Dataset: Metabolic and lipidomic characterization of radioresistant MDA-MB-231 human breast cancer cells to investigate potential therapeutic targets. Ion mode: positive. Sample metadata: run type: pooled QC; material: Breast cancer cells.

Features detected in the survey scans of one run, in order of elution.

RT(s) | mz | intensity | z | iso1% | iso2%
91 | 522.6 | 2.5e4 | - | - | -
91 | 627.3 | 2.5e4 | - | - | -
91 | 783.7 | 2.3e4 | - | - | -
91 | 624.2 | 2.3e4 | - | - | -
91 | 600.8 | 1.8e4 | - | - | -
91 | 590.8 | 2.6e4 | - | - | -
91 | 641.4 | 2.4e4 | - | - | -
91 | 809.6 | 2.1e4 | - | - | -
91 | 822.0 | 1.9e4 | - | - | -
91 | 640.0 | 1.8e4 | - | - | -
91 | 608.8 | 3.4e4 | - | - | -
91 | 1009.1 | 3.0e4 | - | - | -
91 | 843.1 | 2.2e4 | - | - | -
91 | 813.5 | 2.1e4 | - | - | -
91 | 1033.0 | 1.8e4 | - | - | -
91 | 718.5 | 2.4e4 | - | - | -
91 | 1037.4 | 2.2e4 | 1 | 76 | -
91 | 592.7 | 3.1e4 | - | - | -
91 | 772.5 | 2.3e4 | - | - | -
91 | 834.8 | 2.2e4 | - | - | -
91 | 896.1 | 2.0e4 | - | - | -
91 | 684.3 | 1.8e4 | - | - | -
91 | 641.6 | 1.7e4 | - | - | -
91 | 615.0 | 2.7e4 | - | - | -
91 | 821.4 | 2.2e4 | - | - | -
91 | 896.4 | 2.2e4 | - | - | -
91 | 598.8 | 2.2e4 | - | - | -
91 | 523.0 | 1.8e4 | - | - | -
91 | 733.5 | 3.1e4 | - | - | -
91 | 808.5 | 2.8e4 | - | - | -
91 | 805.4 | 2.4e4 | - | - | -
91 | 798.8 | 2.1e4 | - | - | -
91 | 780.4 | 1.9e4 | - | - | -
91 | 606.6 | 1.8e4 | - | - | -
91 | 642.1 | 1.7e4 | - | - | -
92 | 758.2 | 3.7e4 | - | - | -
92 | 565.0 | 2.0e4 | - | - | -
92 | 703.9 | 1.8e4 | - | - | -
92 | 770.4 | 1.7e4 | - | - | -
92 | 895.3 | 3.4e4 | - | - | -
92 | 818.0 | 2.8e4 | - | - | -
92 | 799.2 | 2.7e4 | - | - | -
92 | 816.8 | 2.5e4 | - | - | -
92 | 734.8 | 2.3e4 | - | - | -
92 | 822.6 | 2.3e4 | - | - | -
92 | 782.4 | 3.0e4 | - | - | -
92 | 800.1 | 3.0e4 | - | - | -
92 | 895.7 | 3.0e4 | - | - | -
92 | 1008.8 | 2.5e4 | - | - | -
92 | 684.1 | 2.4e4 | - | - | -
92 | 1036.5 | 2.3e4 | 1 | 78 | -
92 | 746.9 | 2.1e4 | - | - | -
92 | 735.4 | 1.9e4 | - | - | -
92 | 623.3 | 1.9e4 | - | - | -
92 | 676.7 | 1.9e4 | - | - | -
92 | 1039.6 | 1.8e4 | - | - | -
92 | 744.5 | 2.3e4 | 1 | 61 | -
92 | 784.0 | 2.1e4 | - | - | -
92 | 686.1 | 2.0e4 | - | - | -
92 | 679.9 | 1.9e4 | - | - | -
92 | 641.7 | 1.8e4 | - | - | -
92 | 748.4 | 1.8e4 | - | - | -
92 | 795.8 | 1.8e4 | - | - | -
92 | 629.1 | 1.8e4 | - | - | -
92 | 812.3 | 1.7e4 | - | - | -
92 | 578.9 | 3.7e4 | - | - | -
92 | 805.1 | 3.3e4 | - | - | -
92 | 626.9 | 2.4e4 | - | - | -
92 | 832.5 | 2.2e4 | - | - | -
92 | 796.7 | 2.1e4 | - | - | -
92 | 533.2 | 1.9e4 | - | - | -
92 | 688.1 | 1.8e4 | - | - | -
92 | 537.1 | 1.8e4 | - | - | -
92 | 622.8 | 1.8e4 | - | - | -
92 | 944.3 | 1.8e4 | - | - | -
92 | 984.8 | 3.6e4 | - | - | -
92 | 1035.5 | 3.0e4 | - | - | -
92 | 816.6 | 2.4e4 | - | - | -
92 | 615.2 | 1.8e4 | - | - | -
92 | 1087.2 | 1.8e4 | 1 | 85 | -
93 | 762.2 | 3.3e4 | - | - | -
93 | 1042.9 | 2.3e4 | - | - | -
93 | 719.7 | 2.0e4 | - | - | -
93 | 640.8 | 2.0e4 | - | - | -
93 | 809.7 | 1.9e4 | - | - | -
93 | 609.8 | 3.3e4 | - | - | -
93 | 576.6 | 2.8e4 | - | - | -
93 | 820.8 | 2.6e4 | 1 | 50 | -
93 | 796.2 | 1.8e4 | - | - | -
93 | 782.6 | 2.9e4 | - | - | -
93 | 815.8 | 2.4e4 | - | - | -
93 | 598.8 | 2.4e4 | - | - | -
93 | 769.5 | 2.0e4 | - | - | -
93 | 798.3 | 2.0e4 | - | - | -
93 | 608.1 | 1.9e4 | - | - | -
93 | 1028.8 | 1.8e4 | - | - | -
93 | 523.2 | 1.8e4 | - | - | -
93 | 986.5 | 1.7e4 | - | - | -
93 | 734.5 | 3.6e4 | - | - | -
93 | 532.2 | 2.8e4 | - | - | -
93 | 721.5 | 2.6e4 | - | - | -
93 | 834.2 | 2.5e4 | - | - | -
93 | 596.5 | 2.1e4 | - | - | -
93 | 657.4 | 2.0e4 | - | - | -
93 | 826.0 | 1.9e4 | - | - | -
93 | 763.0 | 1.9e4 | - | - | -
93 | 683.8 | 1.7e4 | - | - | -
93 | 703.5 | 2.5e4 | - | - | -
93 | 810.2 | 2.4e4 | - | - | -
93 | 813.7 | 2.0e4 | - | - | -
93 | 920.5 | 1.8e4 | - | - | -
93 | 792.5 | 1.8e4 | 1 | 80 | -
93 | 639.2 | 1.8e4 | - | - | -
93 | 1035.5 | 2.5e4 | - | - | -
93 | 814.8 | 2.3e4 | - | - | -
93 | 897.1 | 2.1e4 | - | - | -
93 | 780.0 | 1.8e4 | - | - | -
93 | 671.1 | 1.8e4 | - | - | -
93 | 747.7 | 1.8e4 | - | - | -
93 | 799.7 | 3.2e4 | - | - | -
93 | 815.6 | 2.9e4 | - | - | -
93 | 577.8 | 2.5e4 | - | - | -
93 | 579.7 | 2.2e4 | - | - | -
93 | 1168.4 | 2.2e4 | 1 | 102 | -
93 | 1058.6 | 2.0e4 | 1 | 65 | -
93 | 625.8 | 2.0e4 | - | - | -
93 | 762.8 | 1.9e4 | - | - | -
93 | 835.1 | 1.8e4 | - | - | -
93 | 832.8 | 2.7e4 | - | - | -
93 | 896.7 | 2.1e4 | - | - | -
93 | 607.5 | 2.0e4 | - | - | -
93 | 599.8 | 1.8e4 | - | - | -
94 | 823.0 | 2.6e4 | - | - | -
94 | 799.0 | 2.5e4 | - | - | -
94 | 1041.8 | 1.7e4 | - | - | -
94 | 508.6 | 2.7e4 | - | - | -
94 | 592.1 | 2.6e4 | - | - | -
94 | 823.0 | 2.5e4 | - | - | -
94 | 810.6 | 2.4e4 | - | - | -
94 | 608.7 | 3.3e4 | - | - | -
94 | 789.5 | 3.2e4 | - | - | -
94 | 733.5 | 2.8e4 | - | - | -
94 | 985.3 | 2.5e4 | 1 | 64 | -
94 | 504.5 | 2.3e4 | - | - | -
94 | 523.4 | 2.0e4 | - | - | -
94 | 609.8 | 3.4e4 | - | - | -
94 | 720.7 | 3.1e4 | - | - | -
94 | 704.5 | 2.4e4 | - | - | -
94 | 833.2 | 2.4e4 | - | - | -
94 | 607.0 | 2.3e4 | - | - | -
94 | 814.2 | 1.8e4 | - | - | -
94 | 814.7 | 2.5e4 | - | - | -
94 | 624.9 | 2.3e4 | - | - | -
94 | 531.7 | 1.8e4 | - | - | -
94 | 813.1 | 1.7e4 | - | - | -
94 | 747.5 | 2.6e4 | - | - | -
94 | 685.1 | 2.3e4 | - | - | -
94 | 830.8 | 2.2e4 | - | - | -
94 | 806.6 | 2.0e4 | - | - | -
94 | 985.5 | 1.9e4 | - | - | -
94 | 684.2 | 2.6e4 | - | - | -
94 | 986.3 | 2.3e4 | - | - | -
94 | 792.6 | 2.1e4 | - | - | -
94 | 703.1 | 2.0e4 | - | - | -
94 | 609.8 | 2.7e4 | - | - | -
94 | 625.1 | 2.7e4 | - | - | -
94 | 564.1 | 2.7e4 | - | - | -
94 | 1014.5 | 2.6e4 | 1 | 59 | -
94 | 627.0 | 2.5e4 | - | - | -
94 | 830.6 | 2.5e4 | - | - | -
94 | 627.2 | 2.3e4 | - | - | -
94 | 718.4 | 2.2e4 | - | - | -
94 | 824.6 | 2.1e4 | - | - | -
94 | 811.7 | 2.1e4 | - | - | -
94 | 591.8 | 2.1e4 | - | - | -
94 | 564.5 | 2.0e4 | - | - | -
94 | 1042.2 | 2.0e4 | - | - | -
94 | 772.7 | 1.9e4 | - | - | -
94 | 794.4 | 1.9e4 | - | - | -
95 | 758.6 | 3.6e4 | - | - | -
95 | 774.8 | 2.7e4 | - | - | -
95 | 706.5 | 2.3e4 | - | - | -
95 | 631.1 | 2.0e4 | - | - | -
95 | 1033.3 | 2.0e4 | - | - | -
95 | 1035.0 | 2.0e4 | - | - | -
95 | 537.3 | 1.9e4 | - | - | -
95 | 785.4 | 3.6e4 | - | - | -
95 | 833.2 | 2.2e4 | - | - | -
95 | 831.7 | 2.1e4 | - | - | -
95 | 598.7 | 2.1e4 | - | - | -
95 | 822.3 | 2.4e4 | - | - | -
95 | 811.4 | 2.4e4 | - | - | -
95 | 796.7 | 2.0e4 | - | - | -
95 | 614.0 | 1.9e4 | - | - | -
95 | 705.5 | 1.8e4 | - | - | -
95 | 815.0 | 2.9e4 | - | - | -
95 | 1033.7 | 1.9e4 | - | - | -
95 | 918.2 | 1.8e4 | - | - | -
95 | 563.8 | 1.8e4 | - | - | -
95 | 1009.4 | 3.6e4 | - | - | -
95 | 600.8 | 2.0e4 | - | - | -
95 | 768.7 | 1.9e4 | - | - | -
95 | 611.2 | 3.6e4 | - | - | -
95 | 1014.8 | 2.3e4 | - | - | -
95 | 730.5 | 2.2e4 | - | - | -
95 | 813.7 | 2.2e4 | - | - | -
95 | 763.4 | 2.0e4 | - | - | -
95 | 754.5 | 1.7e4 | - | - | -
95 | 774.8 | 2.7e4 | - | - | -
95 | 808.6 | 2.5e4 | - | - | -
95 | 718.2 | 2.0e4 | - | - | -
95 | 685.1 | 1.9e4 | - | - | -
95 | 825.9 | 1.9e4 | - | - | -
95 | 895.2 | 2.4e4 | - | - | -
95 | 684.0 | 2.1e4 | - | - | -
95 | 821.2 | 2.0e4 | - | - | -
95 | 591.7 | 1.8e4 | - | - | -
95 | 757.8 | 1.8e4 | - | - | -
96 | 594.1 | 2.9e4 | - | - | -
96 | 1014.0 | 2.3e4 | - | - | -
96 | 1168.2 | 2.1e4 | - | - | -
96 | 704.0 | 2.0e4 | 1 | 69 | -
96 | 732.0 | 1.9e4 | - | - | -
96 | 707.6 | 2.0e4 | - | - | -
96 | 768.5 | 2.7e4 | - | - | -
96 | 834.0 | 2.5e4 | - | - | -
96 | 1037.5 | 1.9e4 | - | - | -
96 | 704.7 | 1.8e4 | - | - | -
96 | 826.6 | 1.8e4 | - | - | -
96 | 733.5 | 2.7e4 | - | - | -
96 | 832.9 | 2.6e4 | - | - | -
96 | 522.0 | 1.9e4 | - | - | -
96 | 598.3 | 1.9e4 | - | - | -
96 | 746.5 | 3.1e4 | - | - | -
96 | 805.0 | 2.9e4 | 1 | 52 | -
96 | 532.2 | 2.9e4 | - | - | -
96 | 642.8 | 2.3e4 | - | - | -
96 | 590.9 | 2.1e4 | - | - | -
96 | 686.4 | 2.1e4 | - | - | -
96 | 625.3 | 1.9e4 | - | - | -
96 | 1008.8 | 3.2e4 | - | - | -
96 | 592.8 | 3.1e4 | - | - | -
96 | 896.2 | 3.1e4 | 1 | 53 | -
96 | 782.7 | 2.4e4 | 1 | 77 | -
96 | 799.1 | 2.3e4 | - | - | -
96 | 810.5 | 2.2e4 | - | - | -
96 | 480.6 | 1.7e4 | - | - | -
96 | 809.7 | 2.2e4 | - | - | -
96 | 623.8 | 1.9e4 | - | - | -
96 | 758.6 | 3.5e4 | - | - | -
96 | 805.4 | 2.5e4 | - | - | -
96 | 520.6 | 2.1e4 | - | - | -
96 | 1034.3 | 1.9e4 | - | - | -
97 | 613.1 | 2.6e4 | - | - | -
97 | 632.7 | 2.1e4 | - | - | -
97 | 721.1 | 2.1e4 | - | - | -
97 | 1168.5 | 2.0e4 | - | - | -
97 | 575.3 | 2.0e4 | - | - | -
97 | 832.1 | 2.0e4 | - | - | -
97 | 734.6 | 3.0e4 | - | - | -
97 | 531.9 | 2.7e4 | - | - | -
97 | 790.5 | 2.7e4 | - | - | -
97 | 798.9 | 2.6e4 | - | - | -
97 | 565.1 | 2.0e4 | - | - | -
97 | 484.9 | 1.7e4 | - | - | -
97 | 685.4 | 2.0e4 | - | - | -
97 | 836.4 | 2.0e4 | - | - | -
97 | 616.1 | 2.0e4 | - | - | -
97 | 631.0 | 1.9e4 | - | - | -
97 | 1037.3 | 1.9e4 | - | - | -
97 | 1056.6 | 1.7e4 | - | - | -
97 | 641.0 | 2.3e4 | - | - | -
97 | 822.1 | 1.8e4 | - | - | -
97 | 841.1 | 1.7e4 | - | - | -
97 | 1072.7 | 2.3e4 | - | - | -
97 | 617.0 | 2.3e4 | - | - | -
97 | 703.4 | 2.2e4 | - | - | -
97 | 1037.6 | 2.2e4 | - | - | -
97 | 706.6 | 2.0e4 | - | - | -
97 | 563.8 | 1.8e4 | - | - | -
97 | 629.2 | 1.8e4 | - | - | -
97 | 809.5 | 1.7e4 | - | - | -
97 | 822.9 | 2.6e4 | - | - | -
97 | 532.4 | 1.9e4 | - | - | -
97 | 806.6 | 1.9e4 | - | - | -
97 | 768.2 | 1.8e4 | - | - | -
97 | 815.2 | 3.4e4 | - | - | -
97 | 508.6 | 3.3e4 | 1 | 32 | -
97 | 825.1 | 2.2e4 | - | - | -
97 | 762.4 | 3.2e4 | - | - | -
97 | 671.1 | 2.4e4 | - | - | -
97 | 796.9 | 2.2e4 | - | - | -
97 | 750.3 | 1.8e4 | - | - | -
98 | 562.8 | 3.3e4 | - | - | -
98 | 612.4 | 2.6e4 | - | - | -
98 | 985.3 | 2.5e4 | - | - | -
98 | 1015.2 | 2.0e4 | - | - | -
98 | 1041.5 | 1.9e4 | - | - | -
98 | 782.6 | 3.3e4 | 1 | 64 | -
98 | 615.1 | 2.9e4 | - | - | -
98 | 626.3 | 2.2e4 | - | - | -
98 | 744.7 | 2.0e4 | - | - | -
98 | 792.4 | 2.0e4 | - | - | -
98 | 747.0 | 1.9e4 | - | - | -
98 | 1033.6 | 1.9e4 | - | - | -
98 | 626.1 | 1.8e4 | - | - | -
98 | 1033.4 | 1.8e4 | - | - | -
98 | 1038.6 | 1.8e4 | - | - | -
98 | 1007.2 | 1.8e4 | - | - | -
98 | 896.9 | 1.8e4 | - | - | -
98 | 720.2 | 3.7e4 | - | - | -
98 | 733.1 | 2.7e4 | 1 | 57 | -
98 | 790.0 | 2.6e4 | - | - | -
98 | 835.0 | 2.2e4 | - | - | -
98 | 762.8 | 1.9e4 | - | - | -
98 | 812.6 | 1.8e4 | - | - | -
98 | 766.3 | 1.8e4 | - | - | -
98 | 826.4 | 1.7e4 | - | - | -
98 | 807.2 | 1.7e4 | - | - | -
98 | 784.8 | 3.7e4 | - | - | -
98 | 815.6 | 2.9e4 | - | - | -
98 | 758.8 | 2.7e4 | - | - | -
98 | 810.3 | 2.3e4 | - | - | -
98 | 641.1 | 2.1e4 | - | - | -
98 | 944.8 | 2.0e4 | - | - | -
98 | 720.0 | 2.8e4 | - | - | -
98 | 834.5 | 2.7e4 | - | - | -
98 | 592.4 | 2.4e4 | - | - | -
98 | 606.7 | 2.2e4 | - | - | -
98 | 504.6 | 1.9e4 | - | - | -
98 | 642.1 | 1.9e4 | - | - | -
98 | 782.9 | 3.2e4 | - | - | -
98 | 608.6 | 3.2e4 | - | - | -
98 | 577.5 | 2.9e4 | - | - | -
98 | 775.5 | 2.3e4 | - | - | -
98 | 593.0 | 3.1e4 | - | - | -
98 | 732.2 | 2.7e4 | - | - | -
98 | 577.6 | 2.4e4 | - | - | -
98 | 576.2 | 2.6e4 | - | - | -
98 | 806.3 | 2.0e4 | - | - | -
98 | 744.5 | 2.0e4 | - | - | -
98 | 943.9 | 1.8e4 | - | - | -
98 | 811.7 | 2.2e4 | - | - | -
98 | 830.9 | 1.8e4 | 1 | 84 | -
98 | 614.1 | 1.8e4 | - | - | -
99 | 612.0 | 3.2e4 | - | - | -
99 | 676.2 | 1.9e4 | - | - | -
99 | 626.8 | 1.8e4 | - | - | -
99 | 768.5 | 3.4e4 | 1 | 33 | -
99 | 704.5 | 2.2e4 | - | - | -
99 | 791.3 | 2.0e4 | - | - | -
99 | 776.0 | 1.7e4 | - | - | -
99 | 590.9 | 1.7e4 | - | - | -
99 | 578.6 | 3.4e4 | - | - | -
99 | 985.5 | 3.0e4 | - | - | -
99 | 595.6 | 2.4e4 | - | - | -
99 | 766.4 | 2.0e4 | - | - | -
99 | 598.3 | 1.9e4 | - | - | -
99 | 759.7 | 3.6e4 | - | - | -
99 | 832.1 | 2.6e4 | - | - | -
99 | 798.3 | 2.1e4 | - | - | -
99 | 626.7 | 2.1e4 | - | - | -
99 | 895.2 | 2.0e4 | - | - | -
99 | 822.2 | 1.9e4 | - | - | -
99 | 686.0 | 1.8e4 | - | - | -
99 | 719.5 | 1.8e4 | - | - | -
99 | 817.7 | 3.1e4 | - | - | -
99 | 576.9 | 2.9e4 | - | - | -
99 | 564.3 | 2.6e4 | - | - | -
99 | 821.6 | 2.1e4 | - | - | -
99 | 623.0 | 1.9e4 | - | - | -
99 | 639.3 | 1.8e4 | - | - | -
99 | 773.7 | 1.8e4 | - | - | -
99 | 807.1 | 1.7e4 | - | - | -
99 | 795.5 | 2.4e4 | - | - | -
99 | 1034.5 | 2.3e4 | - | - | -
99 | 627.5 | 2.2e4 | - | - | -
99 | 523.2 | 1.8e4 | - | - | -
99 | 895.7 | 3.3e4 | - | - | -
99 | 614.9 | 2.5e4 | - | - | -
99 | 718.5 | 2.3e4 | - | - | -
99 | 794.5 | 2.0e4 | - | - | -
99 | 688.1 | 1.8e4 | - | - | -
99 | 822.8 | 2.4e4 | - | - | -
99 | 614.2 | 2.0e4 | - | - | -
100 | 747.5 | 2.5e4 | - | - | -
100 | 624.0 | 2.0e4 | - | - | -
100 | 1037.2 | 1.9e4 | - | - | -
100 | 828.6 | 1.8e4 | - | - | -
100 | 1026.7 | 1.8e4 | 1 | 78 | -
100 | 817.3 | 3.0e4 | - | - | -
100 | 613.0 | 2.5e4 | 1 | 52 | -
100 | 833.1 | 2.3e4 | - | - | -
100 | 721.5 | 1.9e4 | - | - | -
100 | 1041.3 | 1.8e4 | - | - | -
100 | 718.5 | 2.5e4 | - | - | -
100 | 577.0 | 2.5e4 | - | - | -
100 | 625.0 | 2.4e4 | - | - | -
100 | 808.4 | 2.2e4 | - | - | -
100 | 687.0 | 2.2e4 | - | - | -
